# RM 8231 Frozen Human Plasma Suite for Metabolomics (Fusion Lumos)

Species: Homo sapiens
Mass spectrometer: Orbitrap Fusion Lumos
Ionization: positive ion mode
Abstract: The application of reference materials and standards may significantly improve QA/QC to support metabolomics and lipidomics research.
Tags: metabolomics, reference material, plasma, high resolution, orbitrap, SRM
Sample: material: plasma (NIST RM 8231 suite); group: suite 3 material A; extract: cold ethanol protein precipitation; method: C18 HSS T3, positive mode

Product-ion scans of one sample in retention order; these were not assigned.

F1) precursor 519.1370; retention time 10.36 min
73.0463	1922
91.0567	2441
149.0439	2319
167.0546	4228
239.0938	901
281.0503	1047
299.0602	9999
344.9747	2558
359.0274	758
415.0342	1021

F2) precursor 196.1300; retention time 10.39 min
55.9339	9999
72.9365	842
73.9443	2290
90.9469	2234
91.9547	9042
103.9546	2160
119.9495	4799
149.9601	1899
167.9704	987
196.1298	6791

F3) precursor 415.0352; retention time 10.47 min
70.0644	1374
73.0460	6752
91.0565	9057
107.9658	922
295.1945	612
313.2035	1665
326.9654	669
331.2142	1023
344.9750	9999
415.0352	2253

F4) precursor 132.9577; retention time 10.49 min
56.9418	560
68.9816	4768
72.9365	383
86.9920	7719
91.0233	492
104.9070	868
105.0025	9999
105.0690	577
119.0181	1885
123.0130	1540

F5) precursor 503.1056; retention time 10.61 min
73.0464	2693
91.0568	2983
149.0441	3020
167.0546	6474
239.0938	1715
281.0504	1142
299.0600	9999
344.9746	2971
359.0266	1144
415.0339	1438

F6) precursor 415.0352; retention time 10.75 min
73.0460	6367
80.9470	522
91.0564	8710
105.0721	359
107.9656	782
313.2034	1658
326.9649	747
331.2134	822
344.9747	9999
415.0348	2127

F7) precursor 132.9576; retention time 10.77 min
56.9418	653
68.9816	4665
72.9365	428
86.9920	7568
91.0233	511
104.9070	804
105.0025	9999
105.0691	702
119.0181	1907
123.0130	1543

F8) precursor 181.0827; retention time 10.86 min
56.9642	832
84.9588	9999
102.9694	1249
120.9799	216
121.0275	236
149.0225	1182
163.0382	636

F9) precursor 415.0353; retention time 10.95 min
73.0460	6288
80.9471	387
91.0564	8715
107.9657	738
313.2032	1566
326.9660	670
331.2132	764
344.9747	9999
345.0242	320
415.0345	2534

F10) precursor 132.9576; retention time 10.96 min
56.9417	692
68.9815	4721
72.9365	405
86.9920	7929
91.0232	512
104.9070	798
105.0024	9999
105.0690	579
119.0180	2019
123.0130	1539

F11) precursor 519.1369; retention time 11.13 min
73.0463	2191
91.0568	2378
149.0442	2109
167.0546	4438
225.0421	919
281.0501	1056
283.0290	1063
299.0601	9999
344.9747	2402
415.0341	984

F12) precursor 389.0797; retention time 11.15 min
56.9645	2654
188.0373	7226
206.0477	8173
224.0580	1136
232.0270	1747
250.0373	9999
264.0526	324
268.0477	6874
357.0657	344
389.0788	1238

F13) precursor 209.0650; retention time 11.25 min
56.9643	314
58.9973	359
77.0077	1380
84.9590	868
105.0327	751
119.0333	398
163.0237	531
181.0335	8905
195.0491	1609
199.0441	9999

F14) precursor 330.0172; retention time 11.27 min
105.0326	9999
198.0113	1537
226.0066	2024
228.0216	735
229.9859	876
244.0169	9584
258.0323	2453
272.0116	3769
286.0282	1047
316.0010	1654

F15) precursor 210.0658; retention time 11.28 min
55.9339	1120
56.9643	1055
105.0326	3669
181.0335	1260
182.0354	9286
194.0954	1720
196.0514	1549
197.0108	926
199.0437	1235
200.0458	9999

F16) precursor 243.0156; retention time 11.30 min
56.9643	3227
105.0326	1199
179.0006	2895
183.0313	1064
196.9734	1102
197.0110	9999
201.0418	821
214.9835	796
215.0216	4360
229.0002	1428

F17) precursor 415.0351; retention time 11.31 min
73.0460	7821
80.9470	283
91.0564	9794
107.9655	721
295.1930	375
313.2033	1775
326.9660	530
331.2135	830
344.9747	9999
415.0351	2136

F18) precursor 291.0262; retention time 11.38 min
56.9644	191
62.9812	628
84.9591	330
95.0849	191
120.9220	155
125.9350	6489
169.9944	162
188.0800	830
211.0695	5078
291.0263	9999

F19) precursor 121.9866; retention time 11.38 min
56.9644	994
57.9343	9999
59.9400	1421
67.0537	449
71.9512	406
79.0536	456
80.0489	427
94.0643	922
95.0482	384
107.9707	1752

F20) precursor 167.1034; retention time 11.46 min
56.9643	2001
58.9421	466
70.9797	1299
84.9589	9999
88.9899	743
102.9694	1172
104.9473	567
106.9628	356
107.0001	576
124.0496	334

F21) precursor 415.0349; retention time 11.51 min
61.0098	346
73.0460	7011
80.9470	564
91.0565	9521
107.9657	928
313.2035	2068
326.9659	802
331.2139	1192
344.9749	9999
415.0352	2524

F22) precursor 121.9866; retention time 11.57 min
56.9643	1183
57.9343	9999
59.9399	1487
67.0537	418
71.9512	378
79.0534	355
80.0488	427
94.0643	1022
95.0482	450
107.9707	1525

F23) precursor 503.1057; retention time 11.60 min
73.0464	2496
91.0568	2900
149.0441	2754
167.0546	6533
239.0938	1487
281.0504	1013
299.0601	9999
344.9746	2966
359.0266	1413
415.0347	1335

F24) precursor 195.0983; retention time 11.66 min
55.9339	9994
73.9443	2700
90.9469	2292
91.9547	9999
103.9547	2519
118.9417	900
119.9495	5703
149.9599	2617
167.9704	823
181.0876	986

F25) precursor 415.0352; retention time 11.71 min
73.0460	7206
80.9471	408
91.0565	9999
107.9659	665
313.2031	1752
326.9673	476
331.2141	621
344.9748	9950
345.0239	338
415.0344	2273

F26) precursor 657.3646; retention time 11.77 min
55.0005	1953
70.0644	3874
107.9661	9999
212.1024	4592
574.0707	2309

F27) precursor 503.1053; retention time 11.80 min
73.0463	2802
91.0568	3000
149.0442	3242
167.0546	6562
239.0937	1764
281.0505	1191
299.0605	9999
344.9751	3154
359.0263	1196
415.0346	1435

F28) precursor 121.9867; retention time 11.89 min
56.9643	731
57.9343	9999
59.9400	1468
67.0536	316
79.0536	428
80.0487	331
94.0643	808
95.0484	430
105.0692	296
107.9707	1842

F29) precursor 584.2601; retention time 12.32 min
225.1011	3115
227.1166	2127
253.1322	2272
267.1116	3383
285.1221	9706
286.1284	2898
298.1288	2372
299.1377	9999
300.1441	3752
584.2591	2544

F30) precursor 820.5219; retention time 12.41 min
56.0492	411
71.0724	1448
71.0848	363
86.0957	9262
162.9549	9999
184.0727	1861
313.2748	339
599.5045	279
637.4625	539
761.4538	1050

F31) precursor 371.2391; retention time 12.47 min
57.0694	608
71.0849	363
73.0462	420
91.0566	525
107.0514	207
285.0086	404
311.2934	1610
312.2967	9999
371.2389	7118

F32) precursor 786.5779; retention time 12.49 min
60.0803	437
86.0957	1686
87.0991	559
124.9989	806
127.0033	271
184.0724	9999
185.0758	3977
186.0769	4145
187.0800	901

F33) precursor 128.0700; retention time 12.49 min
55.0413	280
55.0538	416
68.0489	301
70.0645	9999
78.0457	271
82.0644	934
83.0723	495
100.0749	7211
102.0456	534
128.0702	1207

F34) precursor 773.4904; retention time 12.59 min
86.0956	1503
124.9993	960
184.0723	9999
198.0878	2010
217.8675	619
318.3151	588
398.2398	3054
509.2764	551

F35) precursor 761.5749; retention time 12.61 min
60.0802	323
86.0956	1354
87.0990	428
124.9989	763
184.0724	9999
185.0757	3242
186.0769	2444
187.0801	282

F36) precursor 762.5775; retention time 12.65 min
60.0803	449
71.0723	202
86.0956	1605
87.0990	568
124.9989	847
127.0032	236
184.0724	9999
185.0757	4135
186.0769	4538
187.0799	1052

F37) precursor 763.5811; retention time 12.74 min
86.0956	1516
87.0993	866
124.9988	676
184.0722	9999
185.0754	4382
186.0766	5751
187.0796	1744
188.0820	401
588.0710	379
640.9775	375

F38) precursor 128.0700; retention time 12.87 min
55.0538	322
68.0488	234
70.0645	9999
78.0457	269
82.0644	654
83.0722	464
100.0749	6869
102.0455	542

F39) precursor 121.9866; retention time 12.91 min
57.9343	9999
58.9421	203
59.9400	409
65.0380	503
66.0413	897
79.0535	493
94.0642	338
95.0483	210
107.0721	325
107.9707	1708

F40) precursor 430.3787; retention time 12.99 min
97.0642	277
136.0876	496
137.0955	218
164.0825	4677
165.0903	9999
166.0947	431
177.0902	222
205.1216	1174
395.2931	214
430.3786	5961

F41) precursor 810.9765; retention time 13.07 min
60.0802	408
86.0957	1554
87.0990	337
104.1062	266
124.9990	906
184.0724	9999
185.0758	2392
186.0770	1013

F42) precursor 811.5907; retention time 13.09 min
60.0803	351
86.0956	1559
87.0990	269
104.1062	485
124.9989	835
184.0724	9999
185.0757	2064
186.0769	1426

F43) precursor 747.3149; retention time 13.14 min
60.0805	282
86.0958	1328
124.9991	749
146.9809	808
184.0723	9999
185.0755	839
273.0271	4580
385.1514	1109

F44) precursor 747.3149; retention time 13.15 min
60.0804	438
81.0694	293
86.0956	1490
87.0990	411
95.0850	295
124.9989	784
146.9808	1753
184.0724	9999
185.0757	2920
186.0768	1667

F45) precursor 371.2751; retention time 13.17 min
57.0697	292
73.0464	1933
91.0568	2239
107.0516	715
133.0337	1005
161.0288	7704
179.0390	465
285.0087	1577
305.2166	294
371.2753	9999

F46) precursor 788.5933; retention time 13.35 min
60.0803	322
86.0957	1648
87.0990	385
124.9989	865
127.0032	240
184.0724	9999
185.0757	2907
186.0770	2549
187.0802	503

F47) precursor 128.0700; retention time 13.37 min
55.0412	238
55.0538	521
68.0489	318
70.0645	9999
82.0644	968
83.0722	549
100.0749	7338
102.0456	449
128.0702	1205

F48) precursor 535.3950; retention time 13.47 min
81.0695	270
95.0850	273
104.1064	544
184.0725	667
219.1345	420
255.1553	599
283.1865	1747
299.0613	255
339.2486	9999
535.3929	2834

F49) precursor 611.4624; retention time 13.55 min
67.0536	617
69.0694	889
81.0693	1083
91.0564	1105
95.0848	1132
104.1061	931
355.0694	642
356.0683	849
519.4206	590
611.4586	9999

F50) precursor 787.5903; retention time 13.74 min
60.0803	389
86.0956	1697
87.0990	474
124.9989	986
184.0724	9999
185.0757	3103
186.0770	2429
187.0798	283

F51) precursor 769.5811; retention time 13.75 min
60.0803	350
86.0956	1535
87.0990	364
124.9988	736
184.0724	9999
185.0757	3471
186.0768	2374
187.0803	273

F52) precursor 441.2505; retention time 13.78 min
86.0956	545
168.1156	554
181.1507	667
190.9488	593
321.2086	6118
339.2192	9999
353.2362	623
357.2276	851

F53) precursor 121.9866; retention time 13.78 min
57.9343	9999
59.9400	456
65.0380	283
66.0413	356
67.0538	250
79.0535	513
94.0643	347
95.0483	250
107.0720	314
107.9707	1587

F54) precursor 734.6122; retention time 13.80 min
60.0802	315
86.0956	1306
87.0990	249
124.9989	621
146.9808	699
184.0724	9999
185.0757	2510
186.0770	1844
187.0803	227

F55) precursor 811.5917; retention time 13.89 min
60.0802	253
86.0956	1678
87.0991	213
124.9989	842
184.0724	9999
185.0757	1764
186.0770	948

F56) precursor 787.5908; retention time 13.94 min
60.0803	402
86.0957	1590
87.0991	385
124.9990	889
184.0725	9999
185.0758	2939
186.0770	2062
187.0802	272

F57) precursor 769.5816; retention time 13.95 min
60.0803	249
86.0956	1831
87.0990	224
104.1061	277
124.9990	625
162.9550	537
184.0724	9999
185.0760	1658
186.0769	637

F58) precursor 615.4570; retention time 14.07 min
57.0694	1318
94.0144	1202
184.0722	3803
337.2333	3896
339.2487	9999
395.1304	1384
599.4564	3999

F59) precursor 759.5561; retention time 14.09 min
57.0694	385
71.0849	328
86.0957	2127
87.0991	361
124.9989	850
146.9809	1942
147.9843	278
148.9851	414
184.0724	9999
185.0758	1295

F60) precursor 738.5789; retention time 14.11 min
60.0802	359
86.0957	1495
87.0995	682
103.0952	324
124.9988	819
184.0724	9999
185.0758	3774
186.0768	4165
187.0800	1149
305.7432	327
